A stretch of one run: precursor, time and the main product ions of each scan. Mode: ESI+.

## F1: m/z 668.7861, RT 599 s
668.7863 100;
447.2954 9;
117.0955 8;
505.3361 7;
389.2529 7;
563.3776 6;
439.2806 5;
621.4196 5;
391.2340 5;
468.3017 5;
175.1370 5;
410.2589 4;
623.4006 4;
409.2689 4;
497.3249 3;
438.2901 3;
526.3456 3;
133.0903 3;
449.2745 3;
381.2394 3;
665.4471 3;
433.2793 3;
313.2011 3;
565.3565 3;
507.3170 3;
186.1288 3;
157.1265 3;
446.2869 3;
439.7795 3;
506.3384 3;
380.2469 3;
467.3088 3

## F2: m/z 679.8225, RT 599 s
677.7837 100;
677.4503 99;
678.1185 68;
447.2946 41;
117.0951 38;
505.3382 38;
389.2542 35;
175.1367 31;
563.3776 29;
621.4186 29;
667.4270 24;
461.2942 23;
609.3845 20;
403.2519 20;
519.3352 19;
432.2741 18;
490.3148 18;
133.0904 18;
438.2906 18;
409.2710 18;
435.2583 18;
653.7777 16;
377.2175 16;
654.1107 16;
551.3415 16;
493.2990 15;
380.2486 15;
233.1785 14;
374.2319 13;
548.3577 13;
313.2021 13;
157.1260 12;
151.0890 12;
319.1761 12;
371.2422 12

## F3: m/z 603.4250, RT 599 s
447.2970 100;
389.2547 84;
433.2803 81;
505.3358 79;
117.0952 76;
563.3784 75;
491.3218 74;
375.2376 62;
549.3620 61;
175.1363 52;
489.3239 48;
313.2029 47;
460.3037 45;
431.2819 45;
331.2121 42;
402.2626 41;
373.2390 41;
409.2692 39;
448.2950 36;
506.3384 34;
467.3113 33;
380.2495 32;
431.7828 32;
518.3448 30;
99.0851 28;
438.2932 28;
157.1261 26

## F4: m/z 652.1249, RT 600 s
649.1047 100;
447.2964 81;
117.0953 74;
505.3362 68;
649.4385 62;
563.3775 62;
175.1366 58;
648.7711 56;
621.4188 53;
389.2535 50;
405.2490 49;
637.4155 48;
463.2906 38;
409.2710 34;
433.2778 34;
579.3762 33;
475.3082 32;
417.2683 32;
446.2874 32;
115.0789 30;
649.7736 30;
388.2476 30;
157.1264 29;
521.3336 29;
491.3234 28;
419.2651 28;
233.1777 28;
99.0849 27;
380.2502 27;
506.3403 26;
504.3276 26

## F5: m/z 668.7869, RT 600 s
668.7872 100;
447.2955 9;
505.3355 8;
389.2532 7;
563.3766 7;
621.4184 7;
117.0955 7;
439.2821 6;
468.3014 6;
175.1371 5;
497.3226 5;
410.2598 5;
409.2682 5;
391.2339 5;
449.2751 4;
623.4010 4;
526.3447 4;
381.2390 4;
438.2899 4;
380.2482 4;
507.3175 3;
565.3572 3;
333.1926 3;
115.0802 3;
439.7835 3;
622.4237 3;
352.2193 3;
555.3646 3;
313.2025 3;
468.8022 3;
467.3128 3;
497.8252 3

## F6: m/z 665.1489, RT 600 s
663.1107 100;
447.2954 98;
117.0954 85;
663.4436 85;
662.7755 83;
389.2532 71;
563.3796 69;
505.3370 69;
621.4197 68;
175.1371 67;
439.2838 46;
623.4020 45;
468.3027 44;
449.2761 44;
565.3605 44;
410.2609 42;
391.2351 39;
497.3234 37;
507.3158 36;
438.2909 36;
157.1267 33;
233.1785 32;
381.2406 31;
333.1916 31;
409.2678 31;
526.3453 30;
331.2118 29;
380.2480 28;
313.2028 28;
467.3094 27;
99.0861 27;
115.0793 25;
133.0894 25

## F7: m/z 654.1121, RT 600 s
654.1118 100;
447.2954 11;
389.2536 9;
505.3365 8;
563.3778 7;
117.0953 7;
621.4235 6;
175.1377 6;
417.2670 6;
446.2879 6;
504.3303 5;
475.3102 5;
637.4150 5;
388.2473 5;
405.2487 4;
521.3305 4;
438.2912 4;
463.2907 4;
409.2704 4;
313.2026 4;
380.2498 4;
359.2248 3;
651.4324 3;
157.1267 3;
579.3749 3;
533.3499 3;
347.2069 3;
467.3123 3;
446.7913 3;
233.1777 3;
607.4035 3

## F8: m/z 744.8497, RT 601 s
117.0956 100;
741.4911 73;
175.1370 69;
741.8294 64;
99.0852 53;
741.1554 52;
157.1262 46;
133.0901 44;
505.3319 43;
115.0797 40;
233.1786 40;
447.2914 40;
563.3749 38;
621.4193 38;
679.4598 38;
742.1633 35;
737.5043 34;
87.0482 32;
389.2524 30;
393.2123 26;
89.0649 25;
177.1171 24;
469.2903 24;
433.2801 23;
723.4875 23;
683.4208 22;
527.3373 20;
509.2955 20;
742.4948 19;
709.4633 19;
438.2885 19;
738.5115 19;
681.4459 19;
405.2471 19;
498.3107 19;
665.4459 18

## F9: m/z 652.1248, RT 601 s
447.2956 100;
389.2527 85;
505.3361 85;
117.0948 84;
621.4214 83;
563.3793 73;
175.1372 61;
405.2480 57;
463.2896 53;
637.4147 49;
579.3721 48;
521.3343 47;
446.2880 44;
233.1783 42;
649.1045 42;
417.2680 41;
99.0853 40;
475.3094 37;
115.0797 36;
347.2063 36;
409.2710 35;
504.3291 33;
133.0905 33;
648.7700 33;
438.2903 33;
649.4382 33;
157.1273 32;
380.2488 32;
331.2111 32;
388.2453 30;
371.2436 30

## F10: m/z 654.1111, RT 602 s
654.1120 100;
447.2949 10;
389.2533 8;
621.4213 7;
505.3371 7;
117.0951 7;
563.3800 6;
417.2669 6;
446.2887 6;
504.3305 5;
475.3077 5;
405.2476 5;
637.4156 5;
579.3710 4;
409.2693 4;
463.2892 4;
438.2914 4;
175.1375 4;
388.2465 4;
380.2494 4;
347.2078 4;
521.3296 3;
133.0899 3;
313.2026 3;
467.3122 3;
99.0851 3;
233.1786 3;
446.7914 3;
331.2122 3;
433.2794 3;
564.3834 3

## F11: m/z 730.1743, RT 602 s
117.0956 100;
727.1532 100;
726.8194 90;
727.4867 77;
175.1365 74;
157.1259 62;
726.4809 49;
505.3321 49;
233.1780 47;
563.3716 46;
447.2866 45;
99.0853 44;
621.4164 42;
133.0905 40;
679.4581 40;
115.0791 39;
389.2515 39;
87.0490 31;
727.8217 29;
177.1164 27;
491.3190 26;
665.4460 25;
725.4661 25;
476.2994 24;
433.2802 24;
723.4864 23;
349.1859 22;
89.0638 22;
709.4723 22;
581.3572 22;
695.4587 21;
535.3451 21

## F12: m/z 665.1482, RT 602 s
662.7748 100;
663.1078 96;
663.4431 81;
447.2967 47;
505.3366 42;
117.0954 42;
563.3796 41;
389.2545 38;
175.1367 37;
621.4192 33;
439.2805 28;
623.3998 27;
410.2600 25;
449.2747 25;
391.2312 25;
468.3006 23;
497.3227 23;
639.4349 23;
639.1006 22;
565.3572 22;
380.2495 21;
409.2677 21;
313.2026 20;
381.2408 19;
507.3154 19;
438.2891 18;
99.0846 18;
526.3432 16;
467.3094 16;
233.1789 16;
157.1258 16;
177.1170 15;
333.1909 15;
115.0796 15;
351.2286 15;
555.3631 15

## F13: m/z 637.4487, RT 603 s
447.2952 100;
634.4290 92;
505.3352 86;
389.2540 78;
593.3870 77;
635.1681 75;
419.2642 71;
563.3776 71;
635.4189 69;
117.0950 67;
175.1370 64;
621.4211 61;
477.3056 57;
634.9173 55;
634.0944 55;
453.2973 49;
634.7610 47;
535.3462 46;
424.2753 45;
482.3162 44;
395.2546 42;
361.2215 39;
99.0851 39;
409.2705 35;
331.2128 32;
313.2010 31;
438.2911 31;
380.2485 30;
467.3121 30;
157.1274 29;
635.6721 28

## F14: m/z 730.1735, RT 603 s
117.0954 100;
175.1372 75;
726.8163 73;
447.2904 71;
505.3307 71;
727.1533 68;
727.4833 57;
563.3710 56;
157.1263 53;
621.4170 53;
679.4611 52;
99.0847 52;
726.4802 50;
389.2483 49;
133.0897 45;
115.0800 43;
233.1780 42;
697.4382 33;
87.0485 32;
349.1876 30;
639.3943 29;
177.1173 28;
476.3012 26;
581.3525 25;
418.2567 25;
433.2769 24;
723.4830 24;
534.3389 23;
407.2268 22;
549.3618 22;
465.2653 22;
523.3123 22;
680.4615 21;
438.2887 21;
665.4440 20;
728.4872 19

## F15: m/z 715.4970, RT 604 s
712.4768 100;
117.0953 72;
712.1419 71;
712.8150 52;
175.1364 50;
157.1268 35;
505.3382 33;
99.0852 32;
447.2929 30;
713.1439 29;
621.4192 28;
133.0900 27;
679.4624 27;
389.2521 25;
115.0795 24;
695.4518 24;
87.0484 23;
711.8047 23;
233.1794 23;
563.3763 22;
711.4507 22;
681.4373 22;
433.2809 20;
463.2895 19;
665.4415 19;
607.4007 19;
177.1171 19;
653.4105 19;
417.2649 19;
477.3041 19;
709.4706 18;
419.2621 18;
593.3879 18;
491.3202 18;
425.2651 17;
651.4280 16

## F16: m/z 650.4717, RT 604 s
447.2943 100;
505.3358 76;
389.2527 71;
117.0954 68;
563.3783 68;
621.4191 68;
417.2684 57;
405.2491 48;
175.1367 48;
648.7686 46;
579.3715 45;
637.4127 45;
388.2448 44;
463.2883 43;
648.4339 40;
648.0955 38;
446.2886 37;
475.3098 37;
521.3311 36;
380.2484 36;
409.2696 32;
504.3281 32;
157.1261 31;
438.2923 31;
347.2054 29;
233.1779 28;
371.2424 27;
331.2145 26;
115.0797 26;
313.2021 26;
99.0854 24

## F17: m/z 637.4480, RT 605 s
447.2945 100;
505.3375 87;
389.2534 85;
621.4197 74;
117.0949 74;
563.3775 69;
419.2628 66;
593.3885 59;
535.3461 58;
477.3045 55;
453.2964 54;
635.1636 49;
175.1375 49;
361.2219 45;
395.2556 43;
424.2751 39;
482.3160 38;
635.4191 36;
313.2030 34;
634.4288 33;
438.2910 32;
634.9168 32;
157.1257 29;
409.2712 29;
115.0798 29;
511.3378 29;
99.0852 29;
331.2111 29;
380.2474 28;
366.2335 27;
622.4230 27;
448.2971 26

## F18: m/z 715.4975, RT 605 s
117.0951 100;
712.4768 91;
712.1423 82;
175.1366 78;
447.2943 60;
505.3351 52;
563.3768 49;
679.4609 49;
157.1259 48;
389.2527 46;
621.4196 46;
99.0853 45;
711.8069 42;
133.0902 42;
115.0793 42;
233.1774 41;
711.4500 40;
712.8116 37;
87.0487 35;
653.4109 33;
454.2876 30;
89.0647 30;
433.2795 29;
541.3511 29;
363.2000 28;
595.3678 27;
177.1171 27;
409.2686 27;
421.2433 25;
512.3278 25;
665.4409 25;
491.3185 24;
549.3617 23;
479.2845 23;
431.2825 23;
607.4036 22

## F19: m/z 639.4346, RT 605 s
639.4354 100;
447.2944 10;
505.3358 8;
389.2526 8;
621.4197 7;
117.0953 6;
563.3785 6;
419.2638 6;
424.2742 5;
593.3879 5;
453.2948 5;
395.2537 5;
482.3172 4;
409.2704 4;
477.3048 4;
175.1370 4;
361.2218 4;
535.3434 4;
380.2486 4;
366.2328 3;
438.2919 3;
511.3382 3;
467.3115 3;
313.2010 3;
622.4222 3;
424.7768 3;
594.3925 2;
371.2426 2;
453.7996 2;
482.8183 2

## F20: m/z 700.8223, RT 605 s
697.8019 100;
697.4677 73;
698.1355 61;
117.0953 53;
698.4691 47;
175.1371 46;
505.3351 27;
447.2948 27;
157.1263 26;
389.2534 24;
621.4182 24;
115.0797 24;
679.4589 24;
99.0849 22;
463.2888 21;
563.3771 21;
133.0889 21;
419.2661 20;
87.0489 20;
233.1779 20;
477.3038 19;
535.3468 18;
446.2874 18;
593.3905 18;
637.4167 18;
490.3118 18;
695.4530 18;
681.4411 17;
433.2787 16;
491.3202 16;
521.3303 16;
417.2668 16;
361.2219 16;
504.3286 16;
667.4238 16;
651.4293 15

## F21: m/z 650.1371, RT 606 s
648.4338 100;
447.2935 92;
648.0992 88;
505.3349 66;
389.2537 64;
563.3776 56;
117.0953 53;
637.4152 50;
175.1366 46;
621.4189 45;
405.2481 41;
463.2882 41;
521.3327 39;
579.3713 36;
446.2881 35;
417.2684 32;
438.2905 31;
475.3080 30;
504.3286 28;
347.2077 27;
313.2013 27;
115.0795 27;
409.2694 27;
133.0903 26;
380.2501 25;
467.3103 25;
233.1786 25;
157.1254 24;
448.2976 23;
388.2457 21;
99.0847 21;
331.2115 21;
533.3502 20;
371.2450 19

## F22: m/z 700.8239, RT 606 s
697.8036 100;
117.0952 84;
697.4667 84;
175.1368 65;
698.1400 54;
447.2951 51;
621.4191 45;
157.1270 45;
505.3388 45;
563.3774 45;
99.0849 44;
389.2533 43;
698.4711 39;
679.4607 37;
133.0906 36;
233.1784 34;
115.0794 33;
667.4258 29;
461.2939 29;
419.2633 28;
609.3844 28;
432.2726 26;
87.0487 26;
403.2520 25;
490.3143 24;
477.3044 24;
409.2692 24;
433.2785 24;
665.4465 24;
607.4061 24;
548.3551 24;
375.2383 22;
493.3000 22;
551.3439 22;
491.3205 22;
377.2179 22

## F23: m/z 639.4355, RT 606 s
639.4355 100;
447.2954 9;
389.2535 8;
505.3350 7;
621.4207 7;
117.0958 7;
424.2752 6;
563.3772 6;
419.2654 5;
477.3053 5;
453.2972 5;
482.3190 5;
395.2552 5;
593.3904 5;
361.2230 5;
409.2701 5;
535.3469 4;
175.1367 4;
438.2918 4;
511.3376 4;
467.3111 3;
157.1262 3;
366.2346 3;
448.2988 3;
331.2126 3;
380.2490 3;
433.2803 3;
313.2025 3

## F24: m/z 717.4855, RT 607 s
717.4860 100;
447.2950 8;
117.0958 7;
621.4199 7;
505.3377 7;
679.4625 6;
563.3767 6;
512.3269 6;
389.2547 5;
425.2643 5;
454.2862 5;
175.1364 5;
711.4527 5;
483.3084 5;
409.2711 4;
157.1266 4;
541.3516 4;
438.2908 4;
653.4071 4;
396.2444 4;
380.2495 4;
99.0851 4;
133.0897 4;
421.2450 3;
467.3146 3;
115.0803 3;
367.2250 3;
454.7900 3;
491.3199 3;
570.3698 3;
363.1996 3;
87.0484 3;
186.1290 3;
313.2017 3;
665.4469 3;
173.1025 3

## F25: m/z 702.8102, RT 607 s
702.8098 100;
447.2951 7;
117.0953 7;
389.2536 6;
461.2942 6;
679.4600 5;
175.1371 5;
621.4191 5;
432.2742 5;
505.3376 5;
563.3786 5;
490.3151 4;
519.3372 4;
377.2190 4;
133.0898 3;
403.2512 3;
433.2806 3;
667.4270 3;
549.3624 3;
548.3567 3;
438.2909 3;
491.3202 3;
609.3849 3;
409.2702 3;
374.2323 3;
233.1792 3;
467.3121 3;
157.1266 3;
435.2588 3;
607.4041 3;
99.0846 3;
665.4451 3;
371.2438 3;
551.3420 3;
177.1172 3;
313.2022 3

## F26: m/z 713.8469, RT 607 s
711.4676 100;
711.8077 87;
712.1422 68;
117.0952 58;
175.1370 51;
447.2965 50;
563.3788 41;
621.4207 41;
505.3369 39;
389.2535 38;
679.4617 35;
688.1337 32;
483.3079 31;
687.7996 29;
653.4094 27;
157.1260 26;
133.0898 25;
454.2843 24;
363.2012 24;
541.3492 24;
512.3292 23;
409.2700 23;
99.0849 23;
233.1776 21;
425.2662 21;
396.2451 21;
115.0793 20;
595.3687 20;
313.2026 19;
467.3115 18;
380.2461 17;
570.3710 17;
186.1286 17;
483.8085 17;
438.2905 17;
687.4616 16

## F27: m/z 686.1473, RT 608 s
683.1289 100;
683.4604 72;
682.7933 67;
117.0954 48;
447.2953 36;
683.7966 35;
175.1368 32;
505.3369 26;
563.3820 25;
621.4208 25;
389.2543 24;
419.2663 24;
679.4644 22;
681.4427 21;
233.1774 20;
157.1254 20;
99.0846 20;
477.3063 20;
535.3472 19;
665.4476 18;
651.4300 18;
682.4499 17;
607.4056 17;
433.2797 17;
682.9484 16;
410.2588 16;
115.0798 16;
409.2711 16;
468.3026 16;
87.0485 16;
593.3892 16;
491.3198 16;
449.2769 16;
391.2322 15;
133.0911 15;
439.2835 15

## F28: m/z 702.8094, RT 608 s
702.8102 100;
505.3378 7;
447.2959 7;
389.2541 6;
117.0955 6;
679.4627 6;
490.3156 6;
563.3797 6;
461.2953 5;
621.4193 5;
175.1372 5;
667.4267 5;
403.2525 4;
438.2913 4;
432.2721 4;
548.3591 4;
519.3343 4;
133.0902 4;
380.2487 4;
409.2727 4;
467.3086 3;
433.2781 3;
157.1261 3;
313.2030 3;
609.3858 3;
374.2339 3;
377.2171 3;
99.0847 3;
435.2595 3;
115.0799 3;
233.1790 3;
186.1282 3;
151.0900 3;
461.7971 3;
577.3798 3;
432.7747 3

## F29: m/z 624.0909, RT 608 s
624.0917 100;
447.2947 6;
389.2545 5;
505.3387 5;
563.3781 5;
621.4194 5;
491.3211 5;
117.0951 5;
433.2802 4;
431.2814 4;
607.4047 4;
375.2380 3;
549.3609 3;
460.3043 3;
402.2615 3;
409.2700 3;
313.2023 3;
175.1370 3;
373.2397 3;
489.3239 2;
438.2914 2;
380.2515 2;
331.2131 2;
467.3129 2;
622.4258 2;
351.2293 2;
233.1792 2;
506.3395 2;
99.0844 2;
431.7857 2

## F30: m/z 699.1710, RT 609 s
697.1308 100;
696.7969 87;
697.4651 87;
117.0955 63;
447.2963 56;
505.3374 55;
563.3767 51;
175.1374 50;
679.4637 45;
461.2953 43;
389.2534 40;
621.4212 38;
432.2716 34;
490.3155 34;
667.4238 32;
403.2528 32;
519.3350 32;
409.2701 29;
233.1790 28;
377.2168 27;
157.1261 27;
99.0853 27;
133.0903 27;
438.2888 26;
435.2585 26;
609.3867 26;
115.0794 25;
548.3541 25;
491.3221 22;
467.3108 22;
380.2487 21;
433.2790 21;
313.2024 21;
374.2318 21;
493.2994 21;
551.3412 20

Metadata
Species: Mus musculus
Mass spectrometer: impact
Health: Chagas disease (infected)
Infection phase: post
Latitude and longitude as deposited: 32.84 N, 117.26 W
Time: day 10 post-infection
Extract: 50% methanol
Treatment: Trypanosoma cruzi infection (CL+Luc)
Material: feces
Method: LC-MS C18 positive ESI, maXis Impact
